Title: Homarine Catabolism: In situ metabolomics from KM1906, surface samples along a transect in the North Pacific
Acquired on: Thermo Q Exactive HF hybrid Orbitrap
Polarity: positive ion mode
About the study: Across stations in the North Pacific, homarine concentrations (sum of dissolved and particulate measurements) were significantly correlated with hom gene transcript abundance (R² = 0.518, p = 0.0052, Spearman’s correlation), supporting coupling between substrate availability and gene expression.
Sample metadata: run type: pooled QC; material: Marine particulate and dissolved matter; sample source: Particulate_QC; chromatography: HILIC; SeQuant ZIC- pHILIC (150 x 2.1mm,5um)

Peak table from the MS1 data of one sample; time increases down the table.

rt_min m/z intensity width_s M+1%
10.80 291.038 5.3e4 7 -
10.80 668.052 5.2e4 13 -
10.80 144.066 4.6e4 14 -
10.81 394.049 2.0e5 27 -
10.81 234.041 1.1e5 14 -
10.81 128.983 8.6e4 16 -
10.81 446.553 6.5e4 7 -
10.83 711.569 2.3e5 43 -
10.83 390.055 1.3e5 24 -
10.83 600.020 1.1e5 22 -
10.83 496.061 9.6e4 28 -
10.83 356.118 7.4e4 11 -
10.83 91.055 5.0e4 8 -
10.84 71.038 2.2e5 22 -
10.84 739.568 2.2e5 21 -
10.84 580.559 2.0e5 33 -
10.84 716.562 1.8e5 24 -
10.84 130.086 1.4e5 11 -
10.84 819.073 1.3e5 19 -
10.84 685.567 1.3e5 12 -
10.84 821.070 1.3e5 33 -
10.84 90.061 9.0e4 65 -
10.84 823.067 7.5e4 37 -
10.84 454.042 5.7e4 6 -
10.85 363.553 1.5e5 14 -
10.85 687.564 1.0e5 19 -
10.85 95.049 9.5e4 8 -
10.85 133.968 8.9e4 28 -
10.85 217.963 8.7e4 7 -
10.85 684.570 6.8e4 8 -
10.85 192.087 6.5e4 13 -
10.87 88.064 2.0e5 78 -
10.87 232.044 1.6e5 69 -
10.87 602.068 1.1e5 28 -
10.87 171.994 9.1e4 28 -
10.87 173.992 6.2e4 5 -
10.87 217.089 5.0e4 14 -
10.87 476.550 4.6e4 8 -
10.87 144.004 4.0e4 9 -
10.88 558.052 2.3e5 31 -
10.88 708.074 2.3e5 63 -
10.88 738.570 1.8e5 14 -
10.88 741.565 1.6e5 11 -
10.88 174.988 1.3e5 15 -
10.88 599.022 1.0e5 36 -
10.88 613.052 7.3e4 22 -
10.88 182.970 6.3e4 5 -
10.88 250.128 6.0e4 23 -
10.88 420.051 5.4e4 9 -
10.88 294.155 4.9e4 9 -
10.90 161.063 2.4e5 12 -
10.90 548.066 1.9e5 14 -
10.90 601.019 1.4e5 14 -
10.90 761.027 1.2e5 27 -
10.90 529.553 8.7e4 11 -
10.90 221.957 6.3e4 22 -
10.90 216.095 3.6e4 6 -
10.93 111.069 1.8e5 5 -
10.93 194.070 6.4e4 15 -
10.95 180.073 1.6e5 13 -
10.95 659.064 1.1e5 6 -
10.95 95.049 8.0e4 9 -
10.96 218.139 1.4e5 12 -
10.96 368.496 7.2e4 10 -
10.99 762.026 1.3e5 7 -
10.99 172.007 1.1e5 48 -
10.99 507.046 9.8e4 48 -
10.99 184.968 9.1e4 19 -
10.99 93.041 5.5e4 65 -
10.99 200.002 5.4e4 26 -
11.00 205.986 2.1e5 23 -
11.00 183.984 2.1e5 33 -
11.00 181.986 2.1e5 19 -
11.00 760.028 1.6e5 4 -
11.00 209.981 1.2e5 23 -
11.00 227.258 9.6e4 10 -
11.00 220.118 7.4e4 16 -
11.00 186.160 5.8e4 10 -
11.02 211.984 2.2e5 15 -
11.02 168.954 1.7e5 18 -
11.02 170.010 1.6e5 9 -
11.02 185.981 1.2e5 9 -
11.02 174.011 5.4e4 11 -
11.02 158.975 5.3e4 4 -
11.02 162.076 5.1e4 4 -
11.02 83.536 4.6e4 9 -
11.03 132.066 1.5e5 11 -
11.03 97.017 1.2e5 15 -
11.03 90.526 9.5e4 8 -
11.03 219.960 9.2e4 14 -
11.03 176.992 8.5e4 16 -
11.03 132.984 7.2e4 22 -
11.05 117.955 2.4e5 18 -
11.05 174.995 2.1e5 15 -
11.05 110.072 1.9e5 12 -
11.05 250.907 1.6e5 8 -
11.05 252.904 1.6e5 6 -
11.05 86.097 1.3e5 12 -
11.05 167.049 1.2e5 9 -
11.05 293.931 1.1e5 6 -
11.05 316.056 1.1e5 5 -
11.05 134.118 1.1e5 12 -
11.05 265.930 1.0e5 7 -
11.05 145.001 9.6e4 15 -
11.05 200.962 8.4e4 9 -
11.06 259.987 1.7e5 3 -
11.06 117.991 1.7e5 6 -
11.06 198.965 1.3e5 4 -
11.06 73.532 1.3e5 61 -
11.06 224.995 1.1e5 6 -
11.06 101.977 1.1e5 4 -
11.06 294.885 8.4e4 4 -
11.06 119.988 7.8e4 6 -
11.06 207.029 7.6e4 4 -
11.06 204.053 7.2e4 10 -
11.06 246.022 6.7e4 4 -
11.06 129.102 6.4e4 14 -
11.06 107.053 6.3e4 6 -
11.06 354.089 5.2e4 4 -
11.08 257.990 2.4e5 3 -
11.08 216.972 1.5e5 4 -
11.08 100.113 1.2e5 25 -
11.08 242.115 1.2e5 8 -
11.08 256.988 1.0e5 5 -
11.08 183.161 9.9e4 14 -
11.08 242.987 9.7e4 8 -
11.08 95.050 9.2e4 12 -
11.08 246.110 8.5e4 19 -
11.08 217.007 8.5e4 7 -
11.08 131.034 7.4e4 4 -
11.08 133.074 7.4e4 12 -
11.08 173.948 7.1e4 6 -
11.08 238.123 6.7e4 5 -
11.08 202.040 6.2e4 17 -
11.09 214.975 2.2e5 5 -
11.09 194.078 1.9e5 6 -
11.09 73.077 1.8e5 22 -
11.09 117.114 1.6e5 8 -
11.09 87.092 1.4e5 28 -
11.09 157.971 9.6e4 5 -
11.09 250.111 9.0e4 7 -
11.09 265.074 6.2e4 5 -
11.11 197.096 1.9e5 7 -
11.11 167.068 1.8e5 19 -
11.11 164.128 1.7e5 12 -
11.11 227.254 9.2e4 17 -
11.11 415.982 4.7e4 16 -
11.12 368.099 1.9e5 19 -
11.12 151.035 1.7e5 20 -
11.12 437.997 1.3e5 15 -
11.12 270.012 1.2e5 15 -
11.12 153.090 9.4e4 7 -
11.12 195.975 8.7e4 18 -
11.12 500.950 7.1e4 12 -
11.12 83.018 7.0e4 6 -
11.12 226.053 6.4e4 7 -
11.12 114.067 5.3e4 6 -
11.12 165.132 5.1e4 16 -
11.12 499.952 5.0e4 18 -
11.12 167.154 4.8e4 12 -
11.12 101.028 3.9e4 23 -
11.14 165.064 1.4e5 22 -
11.14 379.097 7.2e4 8 -
11.14 184.074 7.0e4 10 -
11.14 544.940 6.0e4 13 -
11.14 304.088 5.6e4 6 -
11.14 397.972 4.9e4 17 -
11.14 212.986 4.4e4 12 -
11.15 72.081 2.1e5 132 -
11.15 159.077 2.1e5 13 -
11.15 140.021 1.8e5 19 -
11.15 131.118 1.5e5 16 -
11.15 110.027 1.1e5 10 -
11.15 362.084 1.1e5 12 -
11.15 173.993 1.1e5 19 -
11.15 185.026 1.1e5 10 -
11.15 114.956 1.1e5 18 -
11.15 238.989 9.8e4 17 -
11.15 165.051 9.1e4 13 -
11.15 352.980 8.0e4 14 -
11.15 269.087 8.0e4 6 -
11.15 232.984 7.8e4 15 -
11.15 221.024 7.7e4 15 -
11.15 280.092 7.6e4 11 -
11.15 91.055 7.5e4 36 -
11.15 130.134 6.7e4 13 -
11.15 115.087 6.4e4 23 -
11.15 111.056 5.4e4 11 -
11.15 219.048 5.0e4 14 -
11.17 231.983 2.3e5 16 -
11.17 237.987 1.9e5 18 -
11.17 204.123 1.8e5 12 -
11.17 332.084 1.8e5 6 -
11.17 142.002 1.3e5 18 -
11.17 291.069 1.2e5 7 -
11.17 74.061 1.2e5 9 -
11.17 148.043 1.1e5 12 -
11.17 190.957 8.2e4 17 -
11.17 284.107 7.1e4 10 -
11.17 314.145 5.8e4 12 -
